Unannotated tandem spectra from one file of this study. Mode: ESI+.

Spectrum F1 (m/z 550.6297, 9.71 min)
|peak_mz|Abund|
|:---|:---|
|550.6294|999|

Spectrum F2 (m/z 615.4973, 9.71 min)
|peak_mz|Abund|
|:---|:---|
|140.0120|57|
|198.8849|58|
|224.7622|59|
|419.1000|62|
|615.4962|999|

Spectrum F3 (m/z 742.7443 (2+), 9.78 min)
|peak_mz|Abund|
|:---|:---|
|142.6054|39|
|223.0649|49|
|426.8304|45|
|450.9969|37|
|492.7598|41|
|510.7697|364|
|528.7780|967|
|546.7898|999|
|626.7556|50|
|921.1042|43|
|1259.0856|45|

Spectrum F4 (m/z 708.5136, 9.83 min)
|peak_mz|Abund|
|:---|:---|
|53.9330|122|
|121.0649|140|
|208.7645|171|
|333.0737|173|
|396.1534|178|
|495.2630|650|
|551.3260|999|
|607.3900|811|
|663.4576|269|

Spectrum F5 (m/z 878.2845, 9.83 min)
|peak_mz|Abund|
|:---|:---|
|237.0553|49|
|237.0792|999|
|237.1023|42|
|311.0967|39|

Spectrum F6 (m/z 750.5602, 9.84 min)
|peak_mz|Abund|
|:---|:---|
|88.1122|999|

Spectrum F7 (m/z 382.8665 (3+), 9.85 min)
|peak_mz|Abund|
|:---|:---|
|142.9483|98|
|164.9301|655|
|244.8962|56|
|262.9070|180|
|266.8784|430|
|284.8889|999|
|346.8455|39|
|364.8563|50|

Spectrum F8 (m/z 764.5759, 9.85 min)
|peak_mz|Abund|
|:---|:---|
|102.1279|999|
|121.0009|37|
|235.7597|39|
|580.6208|37|

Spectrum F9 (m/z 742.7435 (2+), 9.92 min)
|peak_mz|Abund|
|:---|:---|
|102.3471|33|
|108.8050|31|
|137.8779|31|
|303.9734|41|
|426.8300|72|
|510.7671|342|
|528.7791|999|
|546.7883|881|
|626.7558|48|
|628.5328|38|
|881.0192|39|
|1142.0984|40|

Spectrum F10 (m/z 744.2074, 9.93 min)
|peak_mz|Abund|
|:---|:---|
|73.0470|94|
|149.0456|152|
|167.0557|74|
|220.0865|43|
|225.0423|77|
|239.0950|218|
|281.0514|247|
|285.0105|62|
|299.0620|999|
|308.9644|47|
|341.0182|68|
|355.0716|253|
|359.0281|474|
|415.0359|207|
|429.0874|156|
|467.9563|38|
|503.1118|80|
|548.7482|85|

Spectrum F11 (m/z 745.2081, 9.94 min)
|peak_mz|Abund|
|:---|:---|
|56.9805|50|
|73.0471|71|
|220.0983|77|
|225.0426|80|
|239.0946|124|
|281.0522|167|
|299.0618|999|
|300.0615|323|
|356.0718|84|
|359.0284|323|
|360.0282|290|
|394.8184|80|
|415.0366|94|
|416.0374|129|
|430.0885|152|
|548.7529|140|
|602.2997|83|

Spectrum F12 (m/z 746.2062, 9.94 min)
|peak_mz|Abund|
|:---|:---|
|59.0495|126|
|73.0469|142|
|149.0443|157|
|167.0556|174|
|221.0843|168|
|239.0951|254|
|281.0492|190|
|299.0621|999|
|300.0621|205|
|301.0589|254|
|357.0661|149|
|359.0284|215|
|361.0229|239|
|417.0378|167|
|714.0150|155|

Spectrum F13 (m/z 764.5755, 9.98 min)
|peak_mz|Abund|
|:---|:---|
|60.9667|41|
|102.1280|999|
|117.1480|39|
|197.7914|42|
|203.1264|39|
|218.1000|38|
|225.9616|40|
|518.4540|49|
|568.1257|44|

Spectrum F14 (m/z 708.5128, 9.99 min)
|peak_mz|Abund|
|:---|:---|
|54.9070|163|
|151.9211|170|
|220.1173|188|
|232.9378|178|
|495.2628|279|
|551.3280|884|
|607.3917|999|
|663.4515|888|
|676.2939|220|

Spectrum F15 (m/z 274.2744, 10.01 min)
|peak_mz|Abund|
|:---|:---|
|195.8018|8|
|274.2743|999|

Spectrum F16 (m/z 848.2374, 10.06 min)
|peak_mz|Abund|
|:---|:---|
|222.9104|34|
|237.0795|999|
|237.1024|50|
|256.2685|31|
|311.0940|40|
|388.7690|32|
|510.4920|31|
|547.2730|31|
|599.1479|31|
|606.4910|36|

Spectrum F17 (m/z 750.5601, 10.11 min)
|peak_mz|Abund|
|:---|:---|
|88.1122|999|
|91.3667|59|

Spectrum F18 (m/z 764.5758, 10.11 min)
|peak_mz|Abund|
|:---|:---|
|102.1279|999|
|133.9508|39|
|199.1412|36|
|210.1353|38|
|256.2913|39|

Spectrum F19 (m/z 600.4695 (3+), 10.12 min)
|peak_mz|Abund|
|:---|:---|
|133.0857|161|
|177.1124|143|
|266.8795|35|
|284.8875|31|
|386.8378|265|
|404.8480|999|
|415.2541|306|
|460.8405|35|
|479.7950|40|
|577.4595|35|
|584.7576|36|
|600.4673|76|
|626.6092|34|

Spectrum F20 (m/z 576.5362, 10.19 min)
|peak_mz|Abund|
|:---|:---|
|58.9999|796|
|85.0539|828|
|220.9815|896|
|410.0705|936|
|492.8738|999|

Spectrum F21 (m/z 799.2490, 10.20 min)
|peak_mz|Abund|
|:---|:---|
|59.0608|999|
|116.9970|30|
|498.1515|30|

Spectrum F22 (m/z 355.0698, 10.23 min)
|peak_mz|Abund|
|:---|:---|
|59.0494|33|
|73.0470|629|
|91.0575|250|
|103.0754|370|
|104.0787|29|
|256.8903|144|
|266.9994|93|
|274.9016|114|
|285.0098|741|
|310.7850|25|
|355.0698|999|

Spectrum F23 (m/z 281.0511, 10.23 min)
|peak_mz|Abund|
|:---|:---|
|73.0311|7|
|73.0459|34|
|73.0497|9|
|133.0407|8|
|149.0220|14|
|151.0267|12|
|221.0847|83|
|239.0726|10|
|239.0951|196|
|248.9855|14|
|265.0190|58|
|266.9979|47|
|281.0510|999|

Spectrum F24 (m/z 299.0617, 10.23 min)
|peak_mz|Abund|
|:---|:---|
|70.7549|10|
|91.3674|34|
|102.4820|12|
|211.1716|13|
|281.0508|191|
|292.5949|14|
|299.0620|999|

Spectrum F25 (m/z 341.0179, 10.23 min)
|peak_mz|Abund|
|:---|:---|
|73.0470|616|
|91.0575|228|
|281.0508|241|
|299.0618|999|
|324.9856|281|
|341.0177|467|

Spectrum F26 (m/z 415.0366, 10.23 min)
|peak_mz|Abund|
|:---|:---|
|73.0470|571|
|91.0576|195|
|119.0857|904|
|326.9659|127|
|344.9766|804|
|355.0688|49|
|415.0368|999|

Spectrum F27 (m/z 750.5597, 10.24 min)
|peak_mz|Abund|
|:---|:---|
|88.1122|999|

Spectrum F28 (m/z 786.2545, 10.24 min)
|peak_mz|Abund|
|:---|:---|
|91.1262|763|
|475.4377|925|
|597.0591|922|
|736.1137|999|

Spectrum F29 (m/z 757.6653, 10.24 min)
|peak_mz|Abund|
|:---|:---|
|73.0468|162|
|91.0575|43|
|149.0450|242|
|167.0556|99|
|221.0843|147|
|225.0430|135|
|239.0950|238|
|281.0511|332|
|285.0099|49|
|295.1033|49|
|299.0618|999|
|341.0175|177|
|344.9765|68|
|355.0699|318|
|359.0286|425|
|415.0370|333|
|429.0890|264|
|503.1078|131|

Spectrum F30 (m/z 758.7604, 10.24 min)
|peak_mz|Abund|
|:---|:---|
|73.0468|184|
|91.0574|55|
|147.0655|36|
|149.0450|294|
|167.0556|121|
|221.0845|169|
|225.0430|155|
|239.0950|235|
|240.0958|42|
|281.0511|334|
|282.0515|81|
|285.0094|53|
|295.1031|41|
|299.0619|999|
|300.0622|243|
|341.0176|175|
|342.0185|50|
|344.9764|61|
|355.0699|308|
|356.0706|102|
|359.0286|417|
|360.0289|135|
|415.0370|290|
|416.0374|120|
|429.0889|234|
|430.0895|110|
|503.1082|98|
|504.1093|77|

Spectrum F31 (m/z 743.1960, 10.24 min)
|peak_mz|Abund|
|:---|:---|
|98.0693|160|
|115.0660|178|
|207.0271|184|
|226.2131|177|
|313.2923|183|
|396.6792|164|
|448.8062|210|
|453.0653|179|
|510.7688|283|
|528.7755|999|
|546.7883|731|

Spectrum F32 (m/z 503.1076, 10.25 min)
|peak_mz|Abund|
|:---|:---|
|73.0470|47|
|149.0453|139|
|164.9302|498|
|167.0554|134|
|266.8788|393|
|281.0514|111|
|284.8889|955|
|284.9186|53|
|299.0620|371|
|306.8716|122|
|344.9789|51|
|368.8261|414|
|382.8684|32|
|386.8374|999|
|404.8480|499|
|415.0369|55|

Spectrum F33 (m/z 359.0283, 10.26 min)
|peak_mz|Abund|
|:---|:---|
|73.0471|70|
|146.0323|35|
|177.0884|639|
|207.0993|799|
|260.8999|51|
|275.9421|36|
|283.1533|43|
|299.0623|69|
|341.0195|315|
|343.8838|37|
|346.0566|41|
|359.0286|999|

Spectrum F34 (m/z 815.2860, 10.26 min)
|peak_mz|Abund|
|:---|:---|
|74.0966|999|
|237.7795|55|
|304.2789|57|
|493.7455|66|
|588.6222|58|
|702.4397|68|

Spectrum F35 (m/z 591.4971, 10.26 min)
|peak_mz|Abund|
|:---|:---|
|60.0852|26|
|80.1064|28|
|91.0290|27|
|99.1317|33|
|181.9755|31|
|187.0652|35|
|498.3361|36|
|591.4961|999|

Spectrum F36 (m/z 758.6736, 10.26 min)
|peak_mz|Abund|
|:---|:---|
|73.0468|219|
|91.0575|46|
|147.0654|34|
|149.0450|286|
|167.0556|99|
|221.0845|182|
|225.0430|153|
|239.0949|234|
|281.0512|353|
|282.0518|58|
|285.0095|47|
|295.1031|40|
|299.0618|999|
|300.0625|176|
|326.9662|34|
|341.0180|187|
|342.0189|38|
|344.9767|68|
|355.0700|317|
|356.0719|61|
|359.0286|398|
|360.0293|95|
|415.0369|321|
|416.0370|86|
|429.0892|240|
|430.0897|86|
|503.1080|119|
|504.1090|47|

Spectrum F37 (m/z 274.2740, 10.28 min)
|peak_mz|Abund|
|:---|:---|
|82.9628|9|
|88.0756|10|
|175.8225|11|
|219.7726|9|
|274.2742|999|

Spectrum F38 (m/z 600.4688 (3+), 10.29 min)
|peak_mz|Abund|
|:---|:---|
|133.0854|199|
|177.1119|131|
|284.8890|122|
|328.6521|35|
|368.8283|52|
|386.8368|338|
|404.8475|999|
|415.2536|303|
|477.0729|31|
|553.8760|32|
|600.4702|66|
|824.9518|37|
|881.6954|43|
|960.8360|43|
|1401.1721|41|
|1635.3607|48|

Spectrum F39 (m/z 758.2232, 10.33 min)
|peak_mz|Abund|
|:---|:---|
|73.0469|134|
|91.0575|50|
|149.0450|194|
|167.0556|120|
|221.0846|109|
|225.0430|133|
|239.0950|247|
|281.0510|212|
|285.0093|55|
|295.1037|33|
|299.0618|999|
|341.0180|116|
|341.1100|30|
|344.9763|58|
|355.0699|254|
|359.0286|492|
|415.0368|281|
|429.0893|264|
|503.1085|142|

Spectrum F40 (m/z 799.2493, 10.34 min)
|peak_mz|Abund|
|:---|:---|
|59.0607|999|
|63.9268|121|
|120.0982|128|
|205.9080|151|
|248.0152|190|
|302.3401|179|
|330.0303|168|
|354.8016|158|
|606.5059|187|
|679.7310|166|

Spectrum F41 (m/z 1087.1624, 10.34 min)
|peak_mz|Abund|
|:---|:---|
|80.9938|216|
|89.9377|218|
|91.0574|308|
|149.0451|447|
|167.0548|298|
|239.0943|999|
|461.9457|251|
|506.0733|265|
|508.0598|294|
|594.9344|297|
|788.8836|291|
|789.8819|314|

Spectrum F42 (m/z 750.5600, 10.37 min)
|peak_mz|Abund|
|:---|:---|
|88.1122|999|

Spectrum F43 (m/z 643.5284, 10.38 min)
|peak_mz|Abund|
|:---|:---|
|59.0498|31|
|163.9734|27|
|165.9744|26|
|571.2582|35|
|643.5276|999|

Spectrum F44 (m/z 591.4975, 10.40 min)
|peak_mz|Abund|
|:---|:---|
|57.9341|44|
|67.0833|50|
|74.1036|52|
|163.8531|57|
|231.0314|74|
|473.9398|54|
|553.6617|65|
|591.4948|999|

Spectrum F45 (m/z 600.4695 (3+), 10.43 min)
|peak_mz|Abund|
|:---|:---|
|133.0857|211|
|164.9301|41|
|177.1121|69|
|284.8898|42|
|313.4924|37|
|386.8373|421|
|404.8477|999|
|415.2548|340|
|600.4668|61|

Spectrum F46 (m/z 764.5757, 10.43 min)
|peak_mz|Abund|
|:---|:---|
|102.1280|999|
|235.9711|41|
|306.0782|47|
|369.0112|45|
|414.1781|41|
|525.4854|44|
|549.1310|47|
|646.2114|49|

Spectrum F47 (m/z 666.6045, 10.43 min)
|peak_mz|Abund|
|:---|:---|
|51.4369|773|
|58.7164|834|
|77.7875|819|
|100.1854|822|
|134.6681|999|

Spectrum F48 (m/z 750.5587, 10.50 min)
|peak_mz|Abund|
|:---|:---|
|88.1123|999|

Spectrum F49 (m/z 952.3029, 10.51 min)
|peak_mz|Abund|
|:---|:---|
|237.0797|999|
|311.0953|38|
|817.4644|32|
|829.8104|36|

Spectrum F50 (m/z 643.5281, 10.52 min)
|peak_mz|Abund|
|:---|:---|
|51.9760|18|
|59.0498|17|
|298.1220|21|
|339.2912|23|
|361.2768|22|
|401.0522|20|
|405.1685|20|
|426.1837|21|
|628.4080|26|
|643.5275|999|

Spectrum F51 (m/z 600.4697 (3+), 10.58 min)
|peak_mz|Abund|
|:---|:---|
|133.0856|143|
|164.9297|35|
|177.1121|49|
|284.8896|31|
|382.8634|42|
|386.8366|343|
|404.8476|999|
|415.2542|403|
|490.1198|33|
|502.8213|39|
|600.4706|119|
|715.4926|37|
|783.1122|33|
|1773.1578|37|

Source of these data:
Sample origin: Homo sapiens
Instrument: Thermo Q Exactive Orbitrap
Sample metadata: method: positive polarity, reversed-phase C18; extract: butanol-methanol (1:1); material: LNCaP AI cells; chromatography: Reversed phase; Acquity CSH C18 (100 x 2.1mm, 1.7um)
Data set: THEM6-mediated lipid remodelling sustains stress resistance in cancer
